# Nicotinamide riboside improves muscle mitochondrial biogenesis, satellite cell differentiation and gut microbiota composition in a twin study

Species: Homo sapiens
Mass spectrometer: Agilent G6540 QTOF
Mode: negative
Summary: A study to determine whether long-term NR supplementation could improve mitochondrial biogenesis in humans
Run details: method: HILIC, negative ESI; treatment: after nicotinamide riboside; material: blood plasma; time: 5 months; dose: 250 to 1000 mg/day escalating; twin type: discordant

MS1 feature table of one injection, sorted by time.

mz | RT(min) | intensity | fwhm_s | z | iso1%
647.001 | 3.52 | 1.1e3 | 26 | - | -
462.177 | 3.52 | 9.9e2 | 5 | - | -
530.997 | 3.52 | 9.7e2 | 15 | - | -
552.992 | 3.52 | 9.7e2 | 6 | - | -
693.004 | 3.52 | 9.6e2 | 16 | - | -
632.993 | 3.52 | 9.5e2 | 6 | - | -
875.006 | 3.52 | 9.2e2 | 20 | - | -
621.001 | 3.52 | 8.4e2 | 9 | - | -
771.005 | 3.52 | 8.3e2 | 13 | - | -
470.994 | 3.53 | 1.1e3 | 22 | - | -
584.998 | 3.53 | 1.0e3 | 33 | - | -
662.998 | 3.53 | 8.4e2 | 25 | - | -
615.004 | 3.54 | 1.2e3 | 13 | - | -
420.998 | 3.54 | 1.0e3 | 11 | - | -
298.995 | 3.54 | 9.3e2 | 13 | - | -
651.003 | 3.54 | 8.2e2 | 7 | - | -
593.005 | 3.55 | 1.2e3 | 11 | - | -
456.994 | 3.55 | 1.0e3 | 29 | - | -
366.997 | 3.55 | 9.0e2 | 6 | - | -
735.002 | 3.55 | 8.3e2 | 21 | - | -
356.993 | 3.56 | 1.2e3 | 7 | - | -
695.002 | 3.56 | 1.1e3 | 16 | - | -
344.983 | 3.56 | 1.0e3 | 5 | - | -
402.999 | 3.56 | 9.2e2 | 4 | - | -
284.998 | 3.57 | 1.1e3 | 10 | - | -
346.995 | 3.57 | 1.1e3 | 15 | - | -
536.995 | 3.57 | 8.2e2 | 6 | - | -
614.998 | 3.58 | 9.4e2 | 20 | - | -
564.991 | 3.58 | 9.2e2 | 4 | - | -
474.998 | 3.58 | 9.0e2 | 18 | - | -
322.989 | 3.59 | 1.0e3 | 7 | - | -
523.003 | 3.59 | 9.8e2 | 7 | - | -
671.000 | 3.59 | 8.6e2 | 8 | - | -
547.000 | 3.61 | 1.1e3 | 26 | - | -
340.996 | 3.61 | 1.1e3 | 14 | - | -
428.994 | 3.61 | 1.1e3 | 13 | - | -
625.000 | 3.61 | 1.0e3 | 43 | - | -
540.997 | 3.61 | 9.3e2 | 16 | - | -
821.003 | 3.61 | 8.7e2 | 35 | - | -
240.990 | 3.61 | 8.2e2 | 15 | - | -
468.996 | 3.62 | 1.3e3 | 8 | - | -
338.993 | 3.62 | 1.2e3 | 16 | - | -
486.999 | 3.62 | 1.1e3 | 15 | - | -
452.996 | 3.62 | 1.1e3 | 24 | - | -
645.000 | 3.62 | 1.1e3 | 34 | - | -
256.989 | 3.62 | 9.5e2 | 15 | - | -
633.000 | 3.62 | 9.0e2 | 16 | - | -
346.998 | 3.62 | 8.5e2 | 6 | - | -
478.996 | 3.63 | 1.2e3 | 10 | - | -
228.992 | 3.63 | 1.2e3 | 7 | - | -
296.997 | 3.63 | 1.2e3 | 47 | - | -
461.001 | 3.63 | 1.1e3 | 10 | - | -
310.993 | 3.63 | 9.2e2 | 11 | - | -
430.993 | 3.63 | 8.4e2 | 6 | - | -
622.996 | 3.63 | 8.3e2 | 9 | - | -
895.012 | 3.63 | 8.1e2 | 11 | - | -
655.000 | 3.64 | 1.1e3 | 18 | - | -
464.997 | 3.64 | 1.0e3 | 30 | - | -
426.991 | 3.64 | 1.0e3 | 17 | - | -
737.001 | 3.64 | 9.2e2 | 28 | - | -
286.987 | 3.64 | 8.6e2 | 19 | - | -
651.003 | 3.64 | 8.3e2 | 10 | - | -
508.996 | 3.65 | 9.9e2 | 13 | - | -
392.989 | 3.65 | 9.6e2 | 37 | - | -
415.000 | 3.65 | 9.2e2 | 16 | - | -
280.986 | 3.65 | 8.6e2 | 7 | - | -
598.997 | 3.65 | 8.6e2 | 6 | - | -
462.990 | 3.65 | 8.4e2 | 7 | - | -
686.998 | 3.65 | 8.1e2 | 13 | - | -
396.994 | 3.66 | 1.2e3 | 18 | - | -
629.001 | 3.66 | 1.1e3 | 6 | - | -
570.997 | 3.66 | 1.1e3 | 38 | - | -
442.994 | 3.66 | 9.9e2 | 15 | - | -
332.994 | 3.66 | 9.4e2 | 10 | - | -
446.997 | 3.66 | 9.0e2 | 4 | - | -
388.998 | 3.66 | 9.0e2 | 9 | - | -
380.995 | 3.66 | 8.5e2 | 15 | - | -
526.998 | 3.67 | 9.3e2 | 9 | - | -
619.006 | 3.67 | 9.2e2 | 11 | - | -
755.005 | 3.67 | 8.8e2 | 14 | - | -
558.989 | 3.67 | 8.6e2 | 6 | - | -
230.990 | 3.67 | 8.2e2 | 6 | - | -
484.995 | 3.68 | 1.2e3 | 28 | - | -
314.995 | 3.68 | 1.2e3 | 4 | - | -
404.994 | 3.68 | 9.4e2 | 17 | - | -
513.001 | 3.68 | 8.4e2 | 7 | - | -
398.994 | 3.68 | 8.1e2 | 6 | - | -
565.000 | 3.69 | 9.6e2 | 26 | - | -
680.998 | 3.69 | 9.3e2 | 11 | - | -
621.005 | 3.69 | 8.7e2 | 4 | - | -
336.995 | 3.69 | 8.7e2 | 6 | - | -
320.998 | 3.69 | 8.5e2 | 21 | - | -
657.009 | 3.69 | 8.3e2 | 6 | - | -
743.003 | 3.69 | 8.3e2 | 30 | - | -
545.001 | 3.70 | 1.1e3 | 20 | - | -
793.007 | 3.70 | 1.0e3 | 34 | - | -
497.000 | 3.70 | 9.0e2 | 4 | - | -
693.006 | 3.70 | 8.4e2 | 6 | - | -
356.996 | 3.71 | 1.2e3 | 8 | - | -
430.999 | 3.71 | 1.1e3 | 6 | - | -
334.986 | 3.71 | 9.0e2 | 10 | - | -
550.998 | 3.72 | 1.1e3 | 24 | - | -
641.004 | 3.72 | 1.1e3 | 18 | - | -
372.993 | 3.72 | 1.0e3 | 6 | - | -
322.990 | 3.72 | 9.3e2 | 4 | - | -
728.997 | 3.72 | 8.9e2 | 7 | - | -
761.009 | 3.72 | 8.6e2 | 14 | - | -
412.996 | 3.73 | 1.1e3 | 29 | - | -
384.996 | 3.73 | 1.0e3 | 11 | - | -
364.987 | 3.73 | 9.9e2 | 4 | - | -
739.000 | 3.73 | 9.1e2 | 17 | - | -
414.994 | 3.73 | 8.6e2 | 20 | - | -
721.000 | 3.73 | 8.5e2 | 64 | - | -
256.989 | 3.73 | 8.4e2 | 9 | - | -
350.995 | 3.74 | 1.1e3 | 4 | - | -
631.001 | 3.74 | 1.1e3 | 24 | - | -
683.000 | 3.74 | 1.1e3 | 36 | - | -
379.000 | 3.74 | 9.8e2 | 9 | - | -
603.008 | 3.74 | 9.4e2 | 7 | - | -
502.996 | 3.74 | 9.2e2 | 9 | - | -
673.008 | 3.74 | 9.2e2 | 4 | - | -
659.004 | 3.74 | 8.7e2 | 23 | - | -
629.005 | 3.74 | 8.3e2 | 6 | - | -
437.000 | 3.74 | 8.3e2 | 4 | - | -
434.996 | 3.75 | 1.2e3 | 23 | - | -
604.996 | 3.75 | 1.1e3 | 19 | - | -
458.990 | 3.75 | 9.9e2 | 10 | - | -
687.004 | 3.75 | 9.2e2 | 7 | - | -
536.994 | 3.75 | 8.8e2 | 6 | - | -
410.994 | 3.75 | 8.7e2 | 19 | - | -
322.996 | 3.75 | 8.1e2 | 4 | - | -
436.996 | 3.76 | 1.0e3 | 4 | - | -
346.993 | 3.76 | 9.9e2 | 17 | - | -
400.991 | 3.76 | 9.8e2 | 9 | - | -
714.999 | 3.76 | 9.7e2 | 36 | - | -
679.002 | 3.76 | 9.7e2 | 30 | - | -
236.980 | 3.76 | 9.0e2 | 34 | - | -
800.997 | 3.76 | 9.0e2 | 12 | - | -
476.993 | 3.76 | 9.0e2 | 29 | - | -
430.992 | 3.76 | 8.6e2 | 4 | - | -
298.995 | 3.76 | 8.3e2 | 10 | - | -
394.993 | 3.77 | 1.1e3 | 20 | - | -
516.994 | 3.77 | 8.6e2 | 12 | - | -
460.996 | 3.77 | 8.4e2 | 19 | - | -
440.993 | 3.78 | 1.1e3 | 6 | - | -
626.995 | 3.78 | 9.3e2 | 18 | - | -
701.004 | 3.78 | 9.1e2 | 40 | - | -
524.992 | 3.78 | 8.6e2 | 7 | - | -
744.992 | 3.78 | 8.4e2 | 5 | - | -
690.993 | 3.78 | 8.2e2 | 7 | - | -
360.986 | 3.79 | 1.0e3 | 4 | - | -
558.995 | 3.79 | 9.8e2 | 4 | - | -
240.992 | 3.79 | 9.6e2 | 6 | - | -
624.995 | 3.79 | 9.3e2 | 18 | - | -
751.006 | 3.79 | 8.8e2 | 23 | - | -
398.998 | 3.79 | 8.6e2 | 6 | - | -
438.998 | 3.80 | 1.2e3 | 39 | - | -
611.001 | 3.80 | 1.2e3 | 12 | - | -
420.995 | 3.80 | 1.1e3 | 12 | - | -
286.993 | 3.80 | 9.5e2 | 6 | - | -
661.006 | 3.80 | 8.8e2 | 19 | - | -
616.995 | 3.80 | 8.7e2 | 9 | - | -
280.986 | 3.80 | 8.6e2 | 5 | - | -
422.999 | 3.81 | 1.2e3 | 44 | - | -
668.997 | 3.81 | 1.0e3 | 9 | - | -
619.008 | 3.81 | 9.9e2 | 8 | - | -
494.989 | 3.81 | 9.8e2 | 11 | - | -
542.999 | 3.81 | 9.7e2 | 18 | - | -
292.988 | 3.81 | 9.6e2 | 20 | - | -
487.002 | 3.81 | 9.4e2 | 21 | - | -
527.002 | 3.81 | 9.4e2 | 9 | - | -
558.999 | 3.82 | 9.7e2 | 4 | - | -
664.995 | 3.82 | 9.3e2 | 12 | - | -
370.991 | 3.82 | 9.3e2 | 7 | - | -
474.987 | 3.82 | 9.2e2 | 10 | - | -
538.990 | 3.82 | 8.4e2 | 4 | - | -
424.992 | 3.83 | 1.2e3 | 15 | - | -
613.000 | 3.83 | 1.0e3 | 29 | - | -
342.990 | 3.83 | 9.6e2 | 18 | - | -
711.004 | 3.83 | 9.0e2 | 33 | - | -
623.001 | 3.83 | 8.8e2 | 7 | - | -
706.998 | 3.83 | 8.1e2 | 5 | - | -
362.994 | 3.84 | 1.1e3 | 10 | - | -
206.990 | 3.84 | 8.2e2 | 9 | - | -
356.994 | 3.85 | 1.2e3 | 20 | - | -
500.994 | 3.85 | 1.1e3 | 19 | - | -
590.993 | 3.85 | 1.1e3 | 18 | - | -
304.989 | 3.85 | 8.4e2 | 15 | - | -
568.993 | 3.86 | 1.0e3 | 6 | - | -
332.995 | 3.86 | 9.9e2 | 3 | - | -
620.992 | 3.86 | 8.7e2 | 17 | - | -
597.000 | 3.86 | 8.5e2 | 15 | - | -
723.003 | 3.86 | 8.3e2 | 54 | - | -
482.996 | 3.87 | 1.2e3 | 38 | - | -
294.990 | 3.87 | 1.2e3 | 5 | - | -
511.000 | 3.87 | 1.2e3 | 12 | - | -
528.998 | 3.87 | 1.0e3 | 11 | - | -
266.992 | 3.87 | 9.6e2 | 4 | - | -
338.998 | 3.87 | 9.5e2 | 7 | - | -
278.989 | 3.87 | 8.7e2 | 13 | - | -
653.001 | 3.87 | 8.6e2 | 18 | - | -
505.004 | 3.88 | 1.2e3 | 9 | 1 | 41
618.999 | 3.88 | 1.1e3 | 26 | - | -
530.998 | 3.88 | 1.1e3 | 15 | - | -
607.003 | 3.88 | 1.0e3 | 12 | - | -
727.007 | 3.88 | 8.8e2 | 15 | - | -
801.007 | 3.88 | 8.3e2 | 13 | - | -
378.993 | 3.88 | 8.1e2 | 21 | - | -
436.988 | 3.88 | 8.1e2 | 5 | - | -
579.000 | 3.89 | 1.1e3 | 66 | - | -
614.996 | 3.89 | 1.1e3 | 31 | - | -
555.002 | 3.89 | 1.1e3 | 18 | - | -
444.995 | 3.89 | 1.0e3 | 7 | - | -
271.002 | 3.89 | 9.2e2 | 6 | - | -
346.998 | 3.89 | 9.1e2 | 10 | - | -
783.002 | 3.89 | 8.5e2 | 20 | - | -
729.006 | 3.89 | 8.5e2 | 14 | - | -
468.994 | 3.90 | 1.2e3 | 27 | - | -
306.998 | 3.90 | 1.1e3 | 31 | - | -
524.992 | 3.90 | 1.1e3 | 6 | - | -
514.990 | 3.90 | 1.0e3 | 6 | - | -
747.005 | 3.90 | 1.0e3 | 29 | - | -
496.998 | 3.90 | 9.0e2 | 19 | - | -
658.996 | 3.90 | 8.2e2 | 13 | - | -
348.996 | 3.90 | 8.2e2 | 27 | - | -
660.997 | 3.90 | 8.1e2 | 6 | - | -
472.999 | 3.91 | 1.2e3 | 75 | - | -
428.997 | 3.91 | 1.1e3 | 29 | - | -
562.995 | 3.91 | 1.0e3 | 14 | - | -
302.989 | 3.91 | 1.0e3 | 21 | - | -
671.001 | 3.91 | 8.9e2 | 29 | - | -
364.998 | 3.91 | 8.8e2 | 5 | - | -
540.995 | 3.91 | 8.2e2 | 9 | - | -
410.992 | 3.91 | 8.2e2 | 5 | - | -
725.004 | 3.91 | 8.1e2 | 12 | - | -
382.997 | 3.92 | 1.1e3 | 43 | - | -
437.000 | 3.92 | 1.1e3 | 10 | - | -
384.994 | 3.92 | 1.0e3 | 19 | - | -
252.991 | 3.92 | 9.8e2 | 9 | - | -
442.993 | 3.92 | 9.7e2 | 14 | - | -
360.994 | 3.93 | 1.2e3 | 18 | - | -
386.989 | 3.93 | 1.1e3 | 11 | - | -
715.006 | 3.93 | 1.0e3 | 24 | - | -
695.001 | 3.93 | 9.8e2 | 11 | - | -
643.005 | 3.93 | 9.1e2 | 26 | - | -
394.984 | 3.94 | 1.2e3 | 9 | - | -
418.994 | 3.94 | 1.1e3 | 6 | - | -
600.997 | 3.94 | 9.7e2 | 44 | - | -
494.997 | 3.94 | 9.3e2 | 7 | - | -
180.990 | 3.94 | 9.2e2 | 19 | - | -
787.002 | 3.94 | 8.6e2 | 33 | - | -
809.004 | 3.94 | 8.4e2 | 19 | - | -
817.006 | 3.94 | 8.2e2 | 33 | - | -
526.998 | 3.95 | 1.2e3 | 16 | - | -
572.999 | 3.95 | 1.1e3 | 28 | - | -
452.997 | 3.95 | 1.0e3 | 19 | - | -
416.995 | 3.95 | 1.0e3 | 18 | - | -
750.995 | 3.95 | 9.1e2 | 4 | - | -
420.993 | 3.95 | 9.0e2 | 5 | - | -
769.004 | 3.95 | 8.3e2 | 55 | 1 | 54
332.999 | 3.96 | 1.1e3 | 6 | - | -
288.994 | 3.96 | 9.9e2 | 9 | - | -
638.999 | 3.96 | 9.7e2 | 3 | - | -
388.999 | 3.96 | 9.5e2 | 7 | - | -
644.991 | 3.96 | 9.2e2 | 10 | - | -
518.995 | 3.96 | 9.0e2 | 18 | - | -
835.005 | 3.96 | 8.8e2 | 13 | - | -
559.004 | 3.96 | 8.7e2 | 6 | - | -
688.994 | 3.96 | 8.6e2 | 7 | - | -
508.989 | 3.97 | 1.2e3 | 13 | - | -
336.991 | 3.97 | 1.1e3 | 31 | - | -
520.997 | 3.97 | 1.1e3 | 26 | - | -
338.991 | 3.97 | 9.4e2 | 6 | - | -
640.995 | 3.97 | 9.3e2 | 7 | - | -
867.002 | 3.97 | 9.2e2 | 17 | - | -
743.003 | 3.97 | 8.9e2 | 26 | - | -
364.991 | 3.98 | 1.0e3 | 6 | - | -
370.995 | 3.98 | 1.0e3 | 51 | - | -
603.003 | 3.98 | 9.7e2 | 9 | - | -
610.996 | 3.98 | 8.7e2 | 10 | - | -
504.998 | 3.99 | 1.2e3 | 16 | - | -
406.990 | 3.99 | 1.1e3 | 6 | - | -
462.993 | 3.99 | 1.0e3 | 17 | - | -
548.996 | 3.99 | 1.0e3 | 5 | - | -
608.999 | 3.99 | 9.6e2 | 40 | - | -
793.006 | 3.99 | 9.2e2 | 33 | - | -
681.000 | 3.99 | 8.4e2 | 16 | 1 | 61
362.989 | 3.99 | 8.2e2 | 6 | - | -
186.104 | 4.00 | 1.1e3 | 27 | - | -
594.995 | 4.00 | 1.0e3 | 32 | - | -
352.990 | 4.00 | 9.8e2 | 10 | - | -
558.995 | 4.00 | 9.5e2 | 17 | - | -
673.007 | 4.00 | 8.1e2 | 6 | - | -
707.000 | 4.00 | 8.1e2 | 32 | - | -
501.000 | 4.01 | 1.2e3 | 18 | - | -
506.995 | 4.01 | 1.2e3 | 32 | - | -
444.990 | 4.01 | 1.1e3 | 18 | - | -
731.001 | 4.01 | 9.5e2 | 39 | - | -
777.004 | 4.01 | 8.6e2 | 42 | - | -
368.993 | 4.02 | 1.2e3 | 11 | - | -
556.996 | 4.02 | 1.1e3 | 24 | - | -
338.996 | 4.02 | 1.1e3 | 12 | - | -
412.995 | 4.02 | 1.1e3 | 29 | - | -
394.994 | 4.02 | 1.0e3 | 7 | - | -
336.994 | 4.02 | 1.0e3 | 9 | - | -
386.997 | 4.02 | 9.7e2 | 10 | - | -
512.999 | 4.02 | 9.6e2 | 15 | - | -
118.993 | 4.02 | 9.6e2 | 47 | - | -
913.005 | 4.02 | 9.4e2 | 30 | - | -
582.998 | 4.03 | 1.3e3 | 63 | - | -
514.997 | 4.03 | 1.1e3 | 51 | - | -
430.993 | 4.03 | 1.1e3 | 15 | - | -
388.992 | 4.03 | 1.1e3 | 7 | - | -
687.003 | 4.03 | 1.0e3 | 28 | - | -
631.003 | 4.03 | 9.5e2 | 9 | - | -
767.006 | 4.03 | 8.7e2 | 5 | - | -
791.003 | 4.03 | 8.4e2 | 18 | - | -
597.000 | 4.04 | 1.3e3 | 14 | - | -
498.998 | 4.04 | 1.2e3 | 32 | - | -
418.994 | 4.04 | 1.2e3 | 13 | - | -
390.995 | 4.04 | 1.1e3 | 7 | - | -
652.997 | 4.04 | 1.1e3 | 25 | - | -
332.997 | 4.04 | 1.0e3 | 34 | - | -
484.992 | 4.04 | 9.5e2 | 4 | - | -
354.996 | 4.04 | 9.3e2 | 6 | - | -
380.995 | 4.04 | 8.8e2 | 22 | - | -
322.993 | 4.04 | 8.7e2 | 13 | - | -
638.989 | 4.04 | 8.3e2 | 9 | - | -
280.989 | 4.05 | 1.1e3 | 16 | - | -
549.005 | 4.05 | 1.1e3 | 7 | - | -
528.993 | 4.05 | 1.0e3 | 8 | - | -
424.990 | 4.05 | 9.9e2 | 8 | - | -
522.992 | 4.05 | 9.2e2 | 4 | - | -
542.994 | 4.05 | 9.1e2 | 11 | - | -
290.995 | 4.05 | 9.0e2 | 9 | - | -
711.002 | 4.05 | 8.9e2 | 41 | - | -
663.004 | 4.05 | 8.7e2 | 12 | - | -
621.002 | 4.05 | 8.3e2 | 3 | - | -
502.995 | 4.06 | 1.1e3 | 13 | - | -
547.002 | 4.06 | 1.1e3 | 29 | - | -
500.994 | 4.06 | 1.0e3 | 6 | - | -
668.995 | 4.06 | 9.4e2 | 7 | - | -
749.003 | 4.06 | 9.2e2 | 41 | - | -
348.995 | 4.06 | 8.2e2 | 20 | - | -
368.986 | 4.07 | 1.3e3 | 6 | - | -
226.995 | 4.07 | 1.2e3 | 32 | - | -
372.998 | 4.07 | 1.2e3 | 9 | - | -
734.998 | 4.07 | 1.1e3 | 18 | - | -
611.003 | 4.07 | 1.1e3 | 16 | - | -
435.000 | 4.07 | 1.1e3 | 2 | - | -
629.000 | 4.07 | 1.0e3 | 48 | - | -
637.001 | 4.07 | 9.6e2 | 47 | - | -
410.992 | 4.07 | 9.4e2 | 9 | - | -
762.997 | 4.07 | 8.5e2 | 11 | - | -
396.991 | 4.08 | 1.2e3 | 7 | - | -
566.997 | 4.08 | 1.1e3 | 45 | - | -
584.998 | 4.08 | 1.0e3 | 34 | - | -
550.993 | 4.08 | 9.8e2 | 10 | - | -
322.997 | 4.08 | 8.8e2 | 7 | - | -
400.993 | 4.09 | 1.2e3 | 17 | - | -
551.002 | 4.09 | 1.1e3 | 17 | - | -
647.002 | 4.09 | 1.1e3 | 47 | - | -
666.999 | 4.09 | 9.4e2 | 15 | - | -
486.994 | 4.09 | 8.8e2 | 8 | - | -
959.019 | 4.09 | 8.7e2 | 8 | - | -
745.002 | 4.09 | 8.5e2 | 17 | - | -
513.003 | 4.09 | 8.4e2 | 5 | - | -
839.002 | 4.09 | 8.2e2 | 23 | - | -
378.997 | 4.10 | 9.8e2 | 11 | - | -
670.997 | 4.10 | 9.1e2 | 34 | - | -
519.002 | 4.10 | 8.5e2 | 3 | - | -
306.996 | 4.10 | 8.2e2 | 3 | - | -
632.999 | 4.11 | 1.1e3 | 45 | - | -
801.004 | 4.11 | 1.1e3 | 25 | - | -
458.995 | 4.11 | 1.0e3 | 25 | - | -
474.992 | 4.11 | 9.2e2 | 31 | - | -
690.997 | 4.11 | 8.3e2 | 19 | - | -
931.010 | 4.11 | 8.1e2 | 16 | - | -
442.995 | 4.12 | 1.2e3 | 5 | - | -
604.999 | 4.12 | 1.1e3 | 18 | - | -
312.992 | 4.12 | 1.0e3 | 45 | - | -
424.991 | 4.12 | 1.0e3 | 25 | - | -
521.000 | 4.12 | 1.0e3 | 7 | - | -
588.997 | 4.12 | 9.6e2 | 35 | - | -
680.994 | 4.12 | 8.8e2 | 8 | - | -
755.004 | 4.12 | 8.2e2 | 24 | - | -
741.002 | 4.12 | 8.1e2 | 22 | - | -
563.001 | 4.13 | 1.0e3 | 15 | - | -
346.993 | 4.13 | 1.0e3 | 29 | - | -
404.997 | 4.13 | 8.6e2 | 13 | - | -
536.999 | 4.14 | 1.3e3 | 38 | - | -
649.002 | 4.14 | 1.1e3 | 12 | - | -
454.999 | 4.14 | 1.1e3 | 45 | - | -
672.999 | 4.14 | 1.1e3 | 46 | - | -
552.996 | 4.14 | 1.0e3 | 46 | - | -
502.999 | 4.14 | 1.0e3 | 25 | - | -
640.998 | 4.14 | 9.7e2 | 7 | - | -
644.998 | 4.14 | 9.2e2 | 13 | - | -
693.004 | 4.14 | 9.0e2 | 9 | - | -
712.999 | 4.14 | 9.0e2 | 15 | - | -
